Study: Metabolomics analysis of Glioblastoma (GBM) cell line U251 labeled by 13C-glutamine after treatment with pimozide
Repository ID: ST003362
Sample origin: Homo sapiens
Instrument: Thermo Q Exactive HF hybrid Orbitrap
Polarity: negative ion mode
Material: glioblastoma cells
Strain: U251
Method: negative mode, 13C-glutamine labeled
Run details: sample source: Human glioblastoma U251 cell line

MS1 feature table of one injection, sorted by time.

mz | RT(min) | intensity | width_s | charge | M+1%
287.911 | 6.38 | 3.9e5 | 2 | - | -
342.997 | 6.38 | 3.6e5 | 2 | - | -
337.793 | 6.38 | 3.3e5 | 4 | - | -
320.062 | 6.38 | 3.3e5 | 1 | - | -
363.933 | 6.38 | 2.6e5 | 2 | - | -
369.132 | 6.38 | 2.2e5 | 2 | - | -
492.941 | 6.38 | 1.4e5 | 3 | - | -
211.930 | 6.38 | 9.9e5 | 10 | - | -
160.061 | 6.38 | 5.6e5 | 9 | - | -
364.929 | 6.38 | 4.1e5 | 2 | - | -
268.901 | 6.38 | 3.9e5 | 3 | - | -
228.981 | 6.38 | 3.3e5 | 3 | - | -
344.994 | 6.38 | 2.7e5 | 2 | - | -
159.845 | 6.38 | 2.6e5 | 4 | - | -
275.053 | 6.39 | 5.9e5 | 5 | - | -
244.995 | 6.39 | 3.5e5 | 4 | - | -
168.850 | 6.39 | 1.3e5 | 10 | - | -
132.946 | 6.39 | 5.4e5 | 6 | - | -
277.020 | 6.39 | 2.4e5 | 4 | - | -
354.997 | 6.39 | 8.3e5 | 8 | - | -
225.989 | 6.39 | 8.1e5 | 5 | - | -
300.997 | 6.39 | 6.3e5 | 5 | - | -
174.946 | 6.39 | 4.0e5 | 4 | - | -
264.959 | 6.39 | 3.5e5 | 5 | - | -
236.929 | 6.39 | 3.1e5 | 2 | - | -
171.030 | 6.39 | 2.8e5 | 5 | - | -
146.046 | 6.39 | 2.7e5 | 3 | - | -
277.050 | 6.39 | 2.3e5 | 2 | - | -
272.882 | 6.39 | 2.0e5 | 2 | - | -
227.985 | 6.39 | 5.7e5 | 8 | - | -
232.924 | 6.39 | 5.0e5 | 4 | - | -
356.994 | 6.39 | 3.7e5 | 4 | - | -
168.833 | 6.39 | 2.8e5 | 1 | - | -
121.029 | 6.39 | 2.4e5 | 3 | - | -
184.985 | 6.40 | 9.3e5 | 13 | - | -
149.008 | 6.40 | 8.9e5 | 11 | - | -
70.946 | 6.40 | 4.4e5 | 4 | - | -
195.905 | 6.40 | 3.4e5 | 5 | - | -
166.975 | 6.40 | 3.2e5 | 5 | - | -
357.132 | 6.40 | 1.4e5 | 4 | - | -
165.019 | 6.40 | 4.2e5 | 7 | - | -
339.943 | 6.41 | 4.2e5 | 6 | - | -
233.801 | 6.41 | 2.6e5 | 3 | - | -
380.971 | 6.41 | 2.8e5 | 2 | - | -
72.993 | 6.41 | 2.3e5 | 3 | - | -
187.043 | 6.41 | 2.0e5 | 1 | - | -
230.801 | 6.41 | 2.3e5 | 6 | - | -
378.974 | 6.42 | 5.8e5 | 7 | - | -
340.940 | 6.42 | 9.8e5 | 7 | - | -
167.836 | 6.42 | 7.2e5 | 9 | - | -
168.991 | 6.42 | 3.9e5 | 6 | - | -
130.957 | 6.42 | 1.2e6 | 7 | - | -
154.869 | 6.42 | 9.9e5 | 14 | - | -
151.874 | 6.42 | 4.2e5 | 14 | - | -
99.926 | 6.42 | 2.6e5 | 2 | - | -
161.045 | 6.42 | 2.5e5 | 1 | - | -
209.834 | 6.42 | 8.1e5 | 4 | - | -
115.921 | 6.42 | 6.4e5 | 7 | - | -
156.866 | 6.43 | 6.8e5 | 10 | - | -
213.880 | 6.43 | 4.4e5 | 5 | - | -
232.800 | 6.43 | 2.8e5 | 5 | - | -
181.837 | 6.43 | 5.6e5 | 3 | - | -
144.923 | 6.43 | 5.1e5 | 5 | - | -
276.894 | 6.43 | 2.4e5 | 3 | - | -
241.929 | 6.43 | 2.3e5 | 3 | - | -
163.847 | 6.43 | 1.5e5 | 3 | - | -
161.850 | 6.43 | 1.4e5 | 2 | - | -
171.831 | 6.43 | 5.3e5 | 8 | - | -
177.845 | 6.43 | 3.3e5 | 2 | - | -
324.914 | 6.43 | 2.8e5 | 4 | - | -
152.872 | 6.43 | 2.3e5 | 4 | - | -
125.873 | 6.43 | 8.9e5 | 4 | - | -
127.870 | 6.43 | 5.3e5 | 4 | - | -
221.852 | 6.43 | 4.1e5 | 3 | - | -
219.856 | 6.43 | 3.0e5 | 3 | - | -
341.941 | 6.43 | 2.0e5 | 3 | - | -
203.844 | 6.43 | 1.3e5 | 4 | - | -
159.860 | 6.43 | 1.3e5 | 2 | - | -
168.836 | 6.44 | 3.1e5 | 1 | - | -
172.830 | 6.44 | 2.9e5 | 6 | - | -
157.863 | 6.44 | 1.1e6 | 11 | - | -
192.034 | 6.44 | 1.1e6 | 8 | - | -
263.963 | 6.44 | 5.0e5 | 8 | - | -
231.931 | 6.44 | 3.6e5 | 3 | - | -
236.799 | 6.44 | 2.7e5 | 2 | - | -
274.897 | 6.44 | 2.5e5 | 3 | - | -
132.900 | 6.45 | 1.0e6 | 14 | - | -
234.801 | 6.45 | 3.5e5 | 4 | - | -
215.067 | 6.45 | 2.7e5 | 1 | - | -
192.024 | 6.45 | 2.3e5 | 8 | - | -
215.868 | 6.45 | 1.3e5 | 2 | - | -
170.833 | 6.45 | 4.8e5 | 7 | - | -
243.925 | 6.45 | 2.2e5 | 4 | - | -
165.836 | 6.45 | 5.7e5 | 14 | - | -
132.954 | 6.45 | 5.7e5 | 4 | - | -
138.890 | 6.45 | 1.4e5 | 10 | - | -
174.077 | 6.45 | 2.1e5 | 3 | - | -
128.035 | 6.46 | 1.3e6 | 8 | - | -
137.892 | 6.46 | 7.5e5 | 14 | - | -
305.963 | 6.46 | 2.6e5 | 2 | - | -
289.907 | 6.46 | 2.3e5 | 3 | - | -
231.802 | 6.46 | 2.3e5 | 4 | - | -
307.853 | 6.46 | 2.0e5 | 3 | - | -
174.954 | 6.46 | 9.5e5 | 10 | - | -
91.003 | 6.46 | 5.5e5 | 8 | - | -
144.066 | 6.46 | 2.9e5 | 3 | - | -
170.046 | 6.46 | 2.1e5 | 3 | - | -
305.045 | 6.46 | 7.5e5 | 5 | - | -
176.950 | 6.46 | 1.4e5 | 3 | - | -
287.911 | 6.47 | 3.2e5 | 3 | - | -
259.129 | 6.47 | 9.4e5 | 3 | - | -
174.946 | 6.47 | 2.8e5 | 2 | - | -
172.958 | 6.47 | 1.1e6 | 5 | - | -
302.994 | 6.47 | 1.7e5 | 4 | - | -
154.947 | 6.48 | 3.0e5 | 4 | - | -
139.984 | 6.48 | 3.5e5 | 1 | - | -
305.065 | 6.48 | 1.5e5 | 2 | - | -
268.901 | 6.48 | 5.7e5 | 5 | - | -
236.929 | 6.48 | 5.5e5 | 7 | - | -
232.924 | 6.48 | 4.3e5 | 3 | - | -
320.932 | 6.48 | 4.1e5 | 3 | - | -
270.898 | 6.48 | 3.3e5 | 4 | - | -
238.926 | 6.48 | 2.5e5 | 3 | - | -
364.888 | 6.48 | 2.1e5 | 1 | - | -
366.885 | 6.48 | 2.0e5 | 3 | - | -
128.999 | 6.48 | 2.2e5 | 1 | - | -
159.845 | 6.48 | 1.9e5 | 2 | - | -
176.859 | 6.49 | 1.8e5 | 3 | - | -
174.861 | 6.49 | 1.9e5 | 4 | - | -
168.833 | 6.49 | 1.8e5 | 2 | - | -
455.097 | 6.49 | 1.7e5 | 2 | - | -
285.813 | 6.50 | 2.5e5 | 3 | - | -
265.850 | 6.50 | 2.3e5 | 3 | - | -
178.858 | 6.50 | 1.8e5 | 3 | - | -
180.859 | 6.50 | 3.0e5 | 3 | - | -
139.051 | 6.51 | 3.4e5 | 2 | - | -
283.817 | 6.51 | 2.3e5 | 3 | - | -
281.863 | 6.51 | 1.8e5 | 1 | - | -
267.847 | 6.51 | 1.6e5 | 5 | - | -
223.839 | 6.51 | 1.4e5 | 4 | - | -
279.866 | 6.52 | 2.5e5 | 4 | - | -
315.833 | 6.52 | 1.7e5 | 2 | - | -
130.996 | 6.53 | 2.0e5 | 1 | - | -
309.850 | 6.53 | 1.9e5 | 4 | - | -
70.946 | 6.53 | 8.1e5 | 6 | - | -
128.999 | 6.53 | 3.0e5 | 2 | - | -
72.943 | 6.54 | 6.3e5 | 5 | - | -
302.872 | 6.54 | 3.1e5 | 2 | - | -
310.870 | 6.54 | 2.5e5 | 2 | - | -
328.114 | 6.54 | 6.2e5 | 2 | - | -
129.019 | 6.54 | 5.7e5 | 4 | - | -
308.870 | 6.54 | 5.3e5 | 3 | - | -
305.871 | 6.54 | 2.9e5 | 2 | - | -
307.870 | 6.54 | 2.3e5 | 2 | - | -
307.852 | 6.54 | 2.2e5 | 3 | - | -
259.004 | 6.54 | 6.1e5 | 3 | - | -
246.017 | 6.54 | 3.2e5 | 2 | - | -
134.018 | 6.54 | 2.1e5 | 2 | - | -
306.869 | 6.54 | 3.6e5 | 3 | - | -
147.018 | 6.55 | 1.3e6 | 3 | - | -
223.019 | 6.55 | 2.4e5 | 5 | - | -
332.991 | 6.55 | 2.1e5 | 2 | - | -
275.022 | 6.55 | 1.8e5 | 2 | - | -
180.033 | 6.55 | 1.7e5 | 2 | - | -
244.939 | 6.56 | 1.6e5 | 2 | - | -
289.069 | 6.56 | 2.4e5 | 3 | - | -
304.869 | 6.56 | 2.3e5 | 3 | - | -
187.109 | 6.56 | 2.0e5 | 2 | - | -
160.991 | 6.56 | 1.8e5 | 1 | - | -
130.051 | 6.56 | 2.8e5 | 3 | - | -
73.029 | 6.56 | 2.3e5 | 1 | - | -
99.009 | 6.56 | 2.1e5 | 2 | - | -
175.044 | 6.56 | 5.4e5 | 3 | - | -
204.981 | 6.56 | 3.2e5 | 2 | - | -
132.923 | 6.56 | 2.8e5 | 3 | - | -
99.926 | 6.57 | 2.3e5 | 1 | - | -
379.077 | 6.57 | 2.0e5 | 1 | - | -
218.947 | 6.58 | 7.7e5 | 2 | - | -
220.944 | 6.58 | 3.3e5 | 2 | - | -
89.970 | 6.58 | 1.9e5 | 1 | - | -
237.834 | 6.58 | 4.7e5 | 3 | - | -
142.975 | 6.58 | 4.3e5 | 3 | - | -
264.756 | 6.58 | 4.2e5 | 2 | - | -
488.550 | 6.58 | 3.8e5 | 2 | - | -
140.976 | 6.58 | 3.1e5 | 4 | - | -
412.621 | 6.58 | 1.3e6 | 2 | - | -
486.553 | 6.58 | 1.2e6 | 2 | - | -
414.618 | 6.58 | 3.4e5 | 2 | - | -
235.837 | 6.58 | 2.9e5 | 2 | - | -
628.427 | 6.59 | 5.0e5 | 2 | - | -
552.496 | 6.59 | 4.8e5 | 2 | - | -
706.354 | 6.59 | 4.4e5 | 2 | - | -
562.482 | 6.59 | 4.1e5 | 2 | - | -
340.685 | 6.59 | 2.9e5 | 2 | - | -
634.418 | 6.59 | 4.5e5 | 2 | - | -
704.358 | 6.59 | 4.3e5 | 2 | - | -
708.351 | 6.59 | 4.0e5 | 2 | - | -
239.832 | 6.59 | 2.3e5 | 3 | - | -
478.564 | 6.59 | 1.2e6 | 2 | - | -
114.894 | 6.59 | 1.0e6 | 3 | - | -
560.486 | 6.59 | 9.8e5 | 2 | - | -
632.422 | 6.59 | 8.1e5 | 2 | - | -
630.424 | 6.59 | 8.1e5 | 2 | - | -
702.360 | 6.59 | 2.4e5 | 2 | - | -
710.348 | 6.59 | 2.3e5 | 2 | - | -
122.926 | 6.59 | 1.8e5 | 3 | - | -
134.943 | 6.59 | 2.6e5 | 2 | - | -
636.415 | 6.59 | 2.5e5 | 1 | - | -
266.795 | 6.59 | 2.1e5 | 1 | - | -
780.286 | 6.59 | 1.7e5 | 1 | - | -
188.826 | 6.60 | 1.1e6 | 3 | - | -
87.973 | 6.60 | 2.9e5 | 4 | - | -
132.946 | 6.60 | 6.6e5 | 3 | - | -
337.047 | 6.60 | 4.5e5 | 2 | - | -
335.050 | 6.60 | 5.5e5 | 2 | - | -
263.097 | 6.60 | 4.6e5 | 2 | - | -
268.792 | 6.60 | 2.2e5 | 2 | - | -
106.959 | 6.60 | 2.1e5 | 2 | - | -
327.931 | 6.60 | 6.0e5 | 2 | - | -
216.043 | 6.60 | 3.4e5 | 2 | - | -
253.999 | 6.61 | 1.2e6 | 2 | 1 | 9
329.928 | 6.61 | 4.8e5 | 2 | - | -
403.861 | 6.61 | 1.6e5 | 2 | - | -
316.722 | 6.61 | 3.0e5 | 1 | - | -
318.720 | 6.61 | 2.0e5 | 1 | - | -
242.790 | 6.61 | 1.7e5 | 1 | - | -
168.858 | 6.62 | 2.9e5 | 2 | - | -
166.860 | 6.62 | 3.1e5 | 1 | - | -
170.855 | 6.62 | 1.5e5 | 1 | - | -
72.943 | 6.62 | 2.9e5 | 3 | - | -
168.850 | 6.62 | 1.6e5 | 2 | - | -
158.939 | 6.62 | 1.4e5 | 1 | - | -
180.860 | 6.64 | 1.9e5 | 2 | - | -
223.020 | 6.64 | 1.8e5 | 3 | - | -
178.859 | 6.64 | 1.7e5 | 3 | - | -
132.923 | 6.64 | 1.7e5 | 1 | - | -
177.860 | 6.64 | 1.6e5 | 2 | - | -
172.958 | 6.64 | 9.8e5 | 1 | - | -
236.929 | 6.64 | 5.3e5 | 1 | - | -
238.926 | 6.64 | 2.4e5 | 1 | - | -
154.947 | 6.64 | 2.3e5 | 1 | - | -
115.921 | 6.64 | 2.2e5 | 1 | - | -
170.871 | 6.64 | 1.6e5 | 1 | - | -
302.993 | 6.64 | 1.4e5 | 1 | - | -
221.852 | 6.64 | 1.3e5 | 3 | - | -
126.881 | 6.64 | 1.3e5 | 1 | - | -
184.985 | 6.64 | 4.7e5 | 2 | - | -
96.969 | 6.64 | 4.4e5 | 2 | - | -
268.901 | 6.64 | 4.2e5 | 1 | - | -
232.924 | 6.64 | 3.1e5 | 1 | - | -
295.007 | 6.64 | 2.3e5 | 1 | - | -
279.866 | 6.64 | 2.3e5 | 1 | - | -
265.851 | 6.64 | 2.2e5 | 1 | - | -
285.814 | 6.64 | 1.7e5 | 1 | - | -
283.816 | 6.64 | 1.6e5 | 1 | - | -
281.863 | 6.64 | 1.3e5 | 1 | - | -
135.895 | 6.64 | 1.3e6 | 1 | - | -
182.989 | 6.64 | 1.1e6 | 2 | - | -
212.927 | 6.64 | 1.0e6 | 1 | - | -
147.030 | 6.64 | 9.8e5 | 1 | - | -
302.966 | 6.64 | 9.4e5 | 1 | - | -
117.019 | 6.64 | 8.1e5 | 6 | - | -
194.906 | 6.64 | 7.8e5 | 1 | - | -
130.051 | 6.64 | 7.3e5 | 1 | - | -
211.930 | 6.64 | 7.1e5 | 1 | - | -
174.954 | 6.64 | 6.8e5 | 1 | - | -
293.010 | 6.64 | 6.6e5 | 1 | - | -
132.900 | 6.64 | 5.6e5 | 1 | - | -
137.892 | 6.64 | 4.1e5 | 1 | - | -
160.062 | 6.64 | 3.8e5 | 1 | - | -
300.997 | 6.64 | 3.7e5 | 1 | - | -
150.887 | 6.64 | 3.6e5 | 2 | - | -
112.040 | 6.64 | 2.9e5 | 1 | - | -
304.962 | 6.64 | 2.8e5 | 1 | - | -
290.905 | 6.64 | 2.6e5 | 1 | - | -
362.933 | 6.64 | 2.5e5 | 1 | - | -
270.898 | 6.64 | 2.4e5 | 1 | - | -
225.989 | 6.64 | 2.0e5 | 1 | - | -
112.999 | 6.64 | 1.9e5 | 0 | - | -
206.066 | 6.64 | 1.7e5 | 1 | - | -
320.932 | 6.64 | 1.7e5 | 1 | - | -
130.992 | 6.64 | 1.7e5 | 1 | - | -
226.985 | 6.65 | 1.1e6 | 1 | - | -
335.796 | 6.65 | 6.6e5 | 1 | - | -
333.799 | 6.65 | 5.7e5 | 1 | - | -
169.834 | 6.65 | 4.3e5 | 1 | - | -
297.822 | 6.65 | 4.0e5 | 1 | - | -
192.034 | 6.65 | 3.5e5 | 1 | - | -
299.820 | 6.65 | 3.3e5 | 1 | - | -
309.064 | 6.65 | 3.2e5 | 1 | - | -
88.004 | 6.65 | 3.1e5 | 4 | - | -
246.937 | 6.65 | 2.8e5 | 1 | - | -
337.793 | 6.65 | 2.6e5 | 1 | - | -
129.019 | 6.65 | 2.6e5 | 2 | - | -
125.873 | 6.65 | 2.4e5 | 2 | - | -
171.832 | 6.65 | 2.4e5 | 1 | - | -
111.020 | 6.65 | 2.3e5 | 1 | - | -
181.070 | 6.65 | 2.3e5 | 2 | - | -
186.088 | 6.65 | 2.2e5 | 1 | - | -
191.020 | 6.65 | 7.7e5 | 1 | - | -
157.863 | 6.65 | 5.5e5 | 1 | - | -
154.869 | 6.65 | 5.0e5 | 1 | - | -
260.815 | 6.65 | 4.2e5 | 1 | - | -
156.866 | 6.65 | 3.7e5 | 1 | - | -
190.018 | 6.65 | 3.4e5 | 1 | - | -
167.836 | 6.65 | 3.1e5 | 1 | - | -
275.053 | 6.65 | 2.7e5 | 1 | - | -
611.145 | 6.65 | 2.7e5 | 5 | - | -
333.059 | 6.65 | 2.6e5 | 1 | - | -
168.991 | 6.65 | 2.5e5 | 1 | - | -
151.874 | 6.65 | 2.3e5 | 1 | - | -
75.009 | 6.65 | 8.1e5 | 14 | - | -
194.989 | 6.65 | 2.4e5 | 1 | - | -
176.837 | 6.65 | 1.2e6 | 1 | - | -
205.839 | 6.65 | 8.5e5 | 2 | - | -
207.836 | 6.65 | 8.5e5 | 1 | - | -
132.954 | 6.65 | 4.1e5 | 8 | - | -
175.839 | 6.65 | 4.0e5 | 2 | - | -
209.833 | 6.65 | 2.6e5 | 1 | - | -
202.802 | 6.66 | 4.4e5 | 2 | - | -
177.845 | 6.66 | 2.0e5 | 2 | - | -
179.841 | 6.66 | 6.6e5 | 3 | - | -
178.834 | 6.66 | 2.2e5 | 1 | - | -
115.040 | 6.66 | 8.6e5 | 12 | - | -
120.928 | 6.66 | 3.2e5 | 6 | - | -
87.009 | 6.66 | 1.1e6 | 13 | - | -
181.837 | 6.66 | 5.8e5 | 2 | - | -
90.028 | 6.66 | 2.7e5 | 12 | - | -
183.834 | 6.66 | 1.5e5 | 2 | - | -
118.931 | 6.67 | 7.6e5 | 9 | - | -
129.056 | 6.67 | 2.7e5 | 14 | - | -
144.923 | 6.68 | 3.2e5 | 9 | - | -
182.871 | 6.68 | 1.4e5 | 1 | - | -
215.010 | 6.68 | 4.3e5 | 5 | - | -
249.941 | 6.68 | 1.9e5 | 10 | - | -
116.928 | 6.68 | 9.6e5 | 12 | - | -
232.853 | 6.68 | 2.7e5 | 3 | - | -
234.850 | 6.68 | 2.1e5 | 2 | - | -
213.880 | 6.68 | 2.1e5 | 4 | - | -
307.852 | 6.68 | 1.4e5 | 1 | - | -
261.812 | 6.68 | 1.2e6 | 4 | - | -
100.933 | 6.68 | 5.6e5 | 10 | - | -
115.921 | 6.69 | 2.3e5 | 10 | - | -
221.842 | 6.69 | 8.0e5 | 3 | - | -
263.957 | 6.69 | 1.4e5 | 10 | - | -
220.854 | 6.69 | 1.4e5 | 1 | - | -
233.048 | 6.70 | 1.5e5 | 10 | - | -
327.859 | 6.70 | 1.5e5 | 1 | - | -
260.815 | 6.70 | 7.0e5 | 3 | - | -
64.205 | 6.70 | 1.6e5 | 1 | - | -
223.839 | 6.70 | 1.5e5 | 2 | - | -
293.855 | 6.71 | 9.8e5 | 2 | 1 | 5
315.833 | 6.71 | 5.5e5 | 3 | 1 | 9
297.849 | 6.71 | 3.2e5 | 2 | - | -
261.873 | 6.71 | 2.1e5 | 2 | - | -
130.087 | 6.71 | 1.4e5 | 13 | - | -
221.902 | 6.71 | 3.5e5 | 3 | - | -
171.831 | 6.72 | 6.3e5 | 3 | - | -
173.829 | 6.72 | 1.9e5 | 2 | - | -
169.834 | 6.72 | 1.2e6 | 3 | - | -
167.837 | 6.72 | 9.2e5 | 3 | - | -
194.906 | 6.72 | 3.2e5 | 4 | - | -
170.833 | 6.72 | 3.4e5 | 3 | - | -
168.836 | 6.72 | 2.5e5 | 3 | - | -
121.029 | 6.72 | 1.9e5 | 11 | - | -
129.019 | 6.72 | 1.7e5 | 7 | - | -
172.831 | 6.72 | 2.6e5 | 3 | - | -
231.931 | 6.72 | 1.9e5 | 4 | - | -
259.004 | 6.73 | 7.7e5 | 4 | 1 | 6
193.017 | 6.73 | 5.6e5 | 12 | - | -
263.022 | 6.73 | 3.2e5 | 3 | - | -
331.947 | 6.73 | 3.2e5 | 2 | - | -
204.944 | 6.73 | 2.3e5 | 11 | - | -
190.928 | 6.73 | 1.5e5 | 10 | - | -
135.018 | 6.73 | 9.9e5 | 4 | 1 | 4
99.926 | 6.73 | 3.0e5 | 6 | - | -
192.970 | 6.73 | 2.1e5 | 5 | - | -
206.946 | 6.73 | 1.5e5 | 4 | - | -
265.018 | 6.73 | 9.0e5 | 3 | 1 | 13
190.973 | 6.73 | 5.6e5 | 6 | - | -
165.019 | 6.73 | 2.8e5 | 5 | 1 | 11
136.863 | 6.74 | 8.3e5 | 9 | - | -
289.018 | 6.74 | 1.6e5 | 4 | - | -
72.993 | 6.74 | 3.1e5 | 9 | - | -
302.966 | 6.74 | 1.9e5 | 8 | 1 | 15
173.093 | 6.74 | 1.4e5 | 2 | - | -
192.988 | 6.75 | 1.4e5 | 4 | - | -
242.078 | 6.75 | 2.9e5 | 4 | - | -
209.934 | 6.75 | 2.7e5 | 7 | - | -
212.954 | 6.75 | 2.2e5 | 8 | - | -
288.083 | 6.75 | 1.4e5 | 4 | - | -
203.017 | 6.75 | 1.4e5 | 4 | - | -
228.928 | 6.75 | 1.3e5 | 4 | - | -
286.911 | 6.75 | 5.0e5 | 6 | - | -
288.908 | 6.75 | 2.4e5 | 6 | - | -
210.931 | 6.76 | 9.6e5 | 8 | - | -
201.002 | 6.77 | 6.1e5 | 6 | 1 | 6
238.957 | 6.77 | 2.7e5 | 8 | - | -
157.872 | 6.77 | 1.9e5 | 7 | - | -
247.040 | 6.77 | 1.5e5 | 3 | - | -
